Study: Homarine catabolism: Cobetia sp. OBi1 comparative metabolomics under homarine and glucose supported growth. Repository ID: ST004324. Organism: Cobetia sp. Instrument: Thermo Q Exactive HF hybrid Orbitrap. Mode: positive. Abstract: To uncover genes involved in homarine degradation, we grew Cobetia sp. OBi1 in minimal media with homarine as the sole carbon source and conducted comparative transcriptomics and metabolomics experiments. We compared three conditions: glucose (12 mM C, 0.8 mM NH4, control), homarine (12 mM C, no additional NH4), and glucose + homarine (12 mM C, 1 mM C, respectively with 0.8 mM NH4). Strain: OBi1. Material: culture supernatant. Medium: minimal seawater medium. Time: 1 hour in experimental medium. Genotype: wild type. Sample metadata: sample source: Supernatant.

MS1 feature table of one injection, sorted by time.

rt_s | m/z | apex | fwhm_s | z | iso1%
1224 | 142.004 | 2.0e4 | 70 | - | -
1228 | 222.951 | 2.2e4 | 26 | - | -
1229 | 85.052 | 3.4e4 | 16 | - | -
1229 | 97.052 | 2.6e4 | 31 | - | -
1229 | 174.947 | 1.9e4 | 66 | - | -
1230 | 112.062 | 1.6e5 | 15 | - | -
1230 | 120.056 | 3.8e4 | 19 | - | -
1230 | 159.023 | 3.7e4 | 5 | - | -
1230 | 107.061 | 2.0e4 | 13 | - | -
1230 | 86.097 | 1.9e4 | 13 | - | -
1230 | 108.045 | 1.8e4 | 16 | - | -
1230 | 137.057 | 1.8e4 | 20 | - | -
1231 | 119.082 | 1.9e4 | 14 | - | -
1231 | 126.078 | 1.8e4 | 8 | - | -
1232 | 113.046 | 2.0e4 | 12 | - | -
1232 | 84.082 | 1.8e4 | 26 | - | -
1233 | 105.045 | 2.8e4 | 12 | - | -
1233 | 166.966 | 1.9e4 | 6 | - | -
1233 | 175.119 | 1.9e4 | 16 | - | -
1235 | 144.928 | 1.1e5 | 236 | - | -
1235 | 127.051 | 2.0e4 | 146 | - | -
1236 | 113.071 | 9.1e4 | 176 | - | -
1236 | 312.041 | 2.1e4 | 26 | - | -
1236 | 148.087 | 1.9e4 | 108 | - | -
1239 | 406.888 | 2.0e4 | 29 | - | -
1239 | 111.081 | 1.8e4 | 19 | - | -
1240 | 95.050 | 1.6e5 | 25 | 1 | 8
1240 | 98.072 | 1.1e5 | 238 | - | -
1240 | 199.054 | 1.9e4 | 36 | - | -
1242 | 151.098 | 1.9e4 | 45 | - | -
1242 | 139.087 | 1.8e4 | 60 | - | -
1243 | 93.022 | 1.1e5 | 633 | - | -
1244 | 193.159 | 2.0e4 | 7 | - | -
1244 | 335.946 | 1.9e4 | 26 | - | -
1245 | 75.056 | 1.1e5 | 18 | - | -
1246 | 98.072 | 1.2e5 | 10 | - | -
1246 | 181.015 | 2.1e4 | 39 | - | -
1246 | 163.098 | 2.0e4 | 51 | - | -
1246 | 126.078 | 1.8e4 | 11 | - | -
1248 | 187.945 | 1.9e4 | 72 | - | -
1248 | 121.974 | 1.9e4 | 7 | - | -
1249 | 124.087 | 1.5e5 | 28 | - | -
1251 | 138.055 | 1.3e5 | 4 | - | -
1251 | 122.007 | 1.2e5 | 86 | - | -
1251 | 144.928 | 1.1e5 | 29 | - | -
1251 | 161.999 | 1.8e4 | 39 | - | -
1252 | 61.042 | 1.9e4 | 13 | - | -
1252 | 302.115 | 1.9e4 | 15 | - | -
1253 | 239.965 | 1.8e4 | 34 | - | -
1256 | 178.123 | 1.8e4 | 15 | - | -
1264 | 142.948 | 1.8e4 | 20 | - | -
1265 | 95.050 | 1.6e5 | 4 | - | -
1265 | 259.917 | 1.8e4 | 26 | - | -
1266 | 422.865 | 2.3e4 | 14 | - | -
1266 | 122.060 | 1.9e4 | 21 | - | -
1269 | 222.966 | 2.8e4 | 22 | - | -
1269 | 183.940 | 1.8e4 | 34 | - | -
1270 | 165.071 | 2.8e4 | 32 | - | -
1270 | 107.061 | 2.7e4 | 14 | - | -
1270 | 230.065 | 2.1e4 | 57 | - | -
1271 | 86.061 | 1.3e5 | 256 | - | -
1271 | 85.052 | 4.2e4 | 12 | - | -
1271 | 97.052 | 2.4e4 | 9 | - | -
1271 | 164.137 | 2.0e4 | 135 | - | -
1271 | 135.067 | 2.0e4 | 25 | - | -
1271 | 188.948 | 1.8e4 | 43 | - | -
1272 | 117.103 | 1.8e4 | 36 | - | -
1273 | 185.941 | 1.9e4 | 33 | - | -
1273 | 126.078 | 1.9e4 | 36 | - | -
1274 | 84.057 | 8.5e4 | 6 | - | -
1274 | 119.069 | 1.2e5 | 123 | - | -
1274 | 141.066 | 2.1e4 | 26 | - | -
1276 | 86.097 | 1.8e4 | 20 | - | -
1277 | 77.039 | 3.5e4 | 33 | - | -
1277 | 403.938 | 2.4e4 | 180 | - | -
1278 | 123.117 | 1.8e4 | 44 | - | -
1280 | 71.061 | 1.3e5 | 66 | - | -
1280 | 84.082 | 1.8e4 | 26 | - | -
1280 | 251.986 | 1.8e4 | 7 | - | -
1281 | 86.061 | 1.3e5 | 19 | - | -
1283 | 62.983 | 1.5e5 | 11 | - | -
1284 | 139.087 | 2.0e4 | 38 | - | -
1286 | 75.056 | 1.2e5 | 29 | - | -
1286 | 536.166 | 1.9e4 | 9 | - | -
1287 | 141.091 | 1.8e4 | 33 | - | -
1288 | 312.041 | 2.2e4 | 68 | - | -
1289 | 103.051 | 1.9e4 | 71 | - | -
1290 | 237.001 | 2.1e4 | 20 | - | -
1290 | 101.080 | 1.8e4 | 24 | - | -
1291 | 156.102 | 1.8e4 | 11 | - | -
1294 | 60.067 | 2.1e4 | 8 | - | -
1294 | 241.155 | 2.0e4 | 203 | - | -
1296 | 129.103 | 1.8e4 | 16 | - | -
1298 | 139.076 | 1.8e4 | 11 | - | -
1299 | 60.067 | 1.9e4 | 13 | - | -
1300 | 75.056 | 1.2e5 | 14 | - | -
1300 | 181.048 | 2.1e4 | 21 | - | -
1301 | 122.970 | 2.4e4 | 19 | - | -
1303 | 228.106 | 2.1e4 | 17 | - | -
1304 | 71.061 | 1.4e5 | 12 | - | -
1304 | 142.004 | 2.2e4 | 58 | - | -
1305 | 302.869 | 2.6e4 | 35 | - | -
1307 | 84.057 | 8.9e4 | 6 | - | -
1307 | 77.039 | 2.7e4 | 4 | - | -
1308 | 130.098 | 2.1e4 | 49 | - | -
1309 | 163.098 | 1.9e4 | 15 | - | -
1312 | 211.952 | 2.1e4 | 107 | - | -
1312 | 396.395 | 1.9e4 | 10 | - | -
1313 | 136.076 | 1.8e4 | 4 | - | -
1315 | 298.922 | 1.8e4 | 12 | - | -
1315 | 302.869 | 1.8e4 | 7 | - | -
1316 | 161.999 | 2.3e4 | 38 | - | -
1316 | 406.888 | 2.2e4 | 56 | - | -
